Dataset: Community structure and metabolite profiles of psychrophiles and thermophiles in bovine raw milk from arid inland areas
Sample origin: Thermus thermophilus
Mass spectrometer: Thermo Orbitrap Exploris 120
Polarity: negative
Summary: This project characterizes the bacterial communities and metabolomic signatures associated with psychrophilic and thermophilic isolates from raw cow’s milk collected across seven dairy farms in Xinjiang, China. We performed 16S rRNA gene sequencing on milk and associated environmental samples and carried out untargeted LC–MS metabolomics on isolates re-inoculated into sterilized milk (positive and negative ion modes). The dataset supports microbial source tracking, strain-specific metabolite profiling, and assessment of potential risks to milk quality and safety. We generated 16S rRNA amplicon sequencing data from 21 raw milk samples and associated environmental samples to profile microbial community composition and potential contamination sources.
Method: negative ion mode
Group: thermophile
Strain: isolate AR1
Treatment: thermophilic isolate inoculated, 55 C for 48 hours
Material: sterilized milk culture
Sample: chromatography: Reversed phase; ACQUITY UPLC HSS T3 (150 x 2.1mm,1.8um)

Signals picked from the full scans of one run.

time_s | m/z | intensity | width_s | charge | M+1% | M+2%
347 | 700.4396 | 6.3e4 | 2 | - | - | -
347 | 642.4503 | 6.2e4 | 2 | - | - | -
347 | 555.1034 | 5.3e4 | 3 | - | - | -
347 | 548.2991 | 3.9e4 | 2 | - | - | -
347 | 576.2941 | 3.7e4 | 2 | - | - | -
347 | 138.9709 | 2.2e4 | 5 | - | - | -
347 | 256.0729 | 2.1e4 | 5 | - | - | -
347 | 785.4750 | 1.1e5 | 2 | 1 | 64 | 45
347 | 647.0406 | 1.0e5 | 3 | - | - | -
347 | 855.4230 | 8.8e4 | 3 | 1 | 54 | -
347 | 342.3098 | 4.0e4 | 12 | - | - | -
347 | 475.1997 | 3.9e4 | 8 | - | - | -
347 | 433.1931 | 3.8e4 | 3 | - | - | -
347 | 403.2165 | 3.1e4 | 2 | - | - | -
347 | 300.9662 | 2.8e4 | 4 | - | - | -
347 | 137.9868 | 2.5e4 | 10 | - | - | -
347 | 337.2392 | 2.3e4 | 3 | - | - | -
347 | 611.1629 | 2.0e4 | 2 | - | - | -
348 | 347.0110 | 1.4e5 | 43 | - | - | -
348 | 675.0347 | 6.5e4 | 3 | 1 | 32 | -
348 | 891.4002 | 3.6e4 | 3 | - | - | -
348 | 588.2875 | 1.9e4 | 3 | - | - | -
348 | 816.5066 | 6.2e4 | 2 | - | - | -
348 | 490.1874 | 3.3e4 | 2 | - | - | -
348 | 121.9999 | 2.4e4 | 11 | - | - | -
348 | 650.0914 | 2.1e4 | 5 | - | - | -
348 | 258.9995 | 2.0e4 | 4 | - | - | -
348 | 598.3171 | 1.8e4 | 2 | - | - | -
348 | 299.2234 | 3.2e4 | 4 | - | - | -
348 | 146.9938 | 2.8e4 | 21 | - | - | -
348 | 158.9788 | 2.5e4 | 2 | - | - | -
348 | 196.9102 | 2.5e4 | 4 | - | - | -
348 | 201.9065 | 2.0e4 | 1 | - | - | -
348 | 283.2283 | 1.6e4 | 2 | - | - | -
348 | 328.0834 | 2.5e4 | 1 | - | - | -
348 | 541.1789 | 2.4e4 | 1 | - | - | -
348 | 473.2427 | 2.1e4 | 4 | - | - | -
348 | 380.2730 | 2.0e4 | 4 | - | - | -
349 | 457.0251 | 1.2e5 | 32 | - | - | -
349 | 889.4964 | 5.6e4 | 3 | 1 | 62 | 46
349 | 816.5740 | 2.9e4 | 9 | - | - | -
349 | 171.1394 | 2.8e4 | 5 | - | - | -
349 | 527.0916 | 2.5e4 | 1 | - | - | -
349 | 405.2299 | 3.8e4 | 4 | - | - | -
349 | 345.2649 | 4.0e4 | 6 | - | - | -
349 | 539.1277 | 3.8e4 | 5 | - | - | -
349 | 937.7168 | 2.6e4 | 4 | - | - | -
349 | 116.9218 | 2.2e4 | 5 | - | - | -
350 | 507.2754 | 6.8e4 | 3 | - | - | -
350 | 483.0481 | 3.1e4 | 31 | - | - | -
350 | 284.2681 | 3.1e4 | 13 | - | - | -
350 | 820.5663 | 2.9e4 | 7 | - | - | -
350 | 510.1030 | 2.9e4 | 6 | - | - | -
350 | 146.9661 | 2.1e4 | 3 | - | - | -
350 | 517.3039 | 3.5e4 | 2 | - | - | -
350 | 309.1718 | 3.1e4 | 7 | - | - | -
350 | 763.5616 | 2.5e4 | 4 | - | - | -
350 | 355.1763 | 2.5e4 | 1 | - | - | -
350 | 789.5496 | 2.3e4 | 5 | - | - | -
350 | 509.2901 | 4.6e4 | 2 | - | - | -
350 | 905.3424 | 4.3e4 | 2 | - | - | -
350 | 341.2702 | 3.5e4 | 6 | - | - | -
350 | 181.0720 | 3.0e4 | 40 | - | - | -
350 | 348.2757 | 2.6e4 | 3 | - | - | -
350 | 534.2953 | 2.1e4 | 2 | - | - | -
351 | 547.2840 | 1.1e5 | 2 | 1 | 40 | -
351 | 525.1164 | 1.1e5 | 38 | - | - | -
351 | 489.1308 | 9.6e4 | 3 | - | - | -
351 | 333.2079 | 8.9e4 | 2 | - | - | -
351 | 482.0469 | 8.1e4 | 35 | - | - | -
351 | 540.0770 | 5.8e4 | 3 | - | - | -
351 | 653.3029 | 5.5e4 | 3 | 1 | 45 | 57
351 | 659.3376 | 3.6e4 | 2 | - | - | -
351 | 617.0969 | 3.4e4 | 2 | - | - | -
351 | 817.5601 | 3.2e4 | 1 | - | - | -
351 | 447.1167 | 2.7e4 | 9 | - | - | -
351 | 527.2916 | 2.7e4 | 5 | - | - | -
351 | 903.5927 | 2.6e4 | 3 | - | - | -
351 | 744.9546 | 2.5e4 | 2 | - | - | -
351 | 780.5519 | 2.5e4 | 3 | - | - | -
351 | 144.9273 | 2.5e4 | 3 | - | - | -
351 | 600.0434 | 2.2e4 | 2 | - | - | -
351 | 449.1740 | 1.3e5 | 2 | 1 | 27 | 39
351 | 465.0570 | 6.5e4 | 14 | - | - | -
351 | 463.0964 | 4.7e4 | 32 | - | - | -
351 | 513.1225 | 4.5e4 | 2 | - | - | -
351 | 891.1769 | 4.0e4 | 6 | - | - | -
351 | 317.2127 | 3.7e4 | 6 | - | - | -
351 | 824.5805 | 3.1e4 | 5 | - | - | -
351 | 315.1971 | 3.0e4 | 2 | - | - | -
351 | 247.1343 | 3.0e4 | 2 | - | - | -
351 | 581.4357 | 2.6e4 | 3 | - | - | -
351 | 129.0196 | 2.6e4 | 5 | - | - | -
351 | 116.9333 | 2.1e4 | 3 | - | - | -
351 | 211.1342 | 6.2e4 | 3 | - | - | -
351 | 654.1638 | 2.4e4 | 4 | - | - | -
351 | 112.9553 | 2.1e4 | 4 | - | - | -
351 | 185.0822 | 2.1e4 | 4 | - | - | -
351 | 242.1765 | 2.0e4 | 2 | - | - | -
351 | 602.0719 | 4.6e4 | 11 | - | - | -
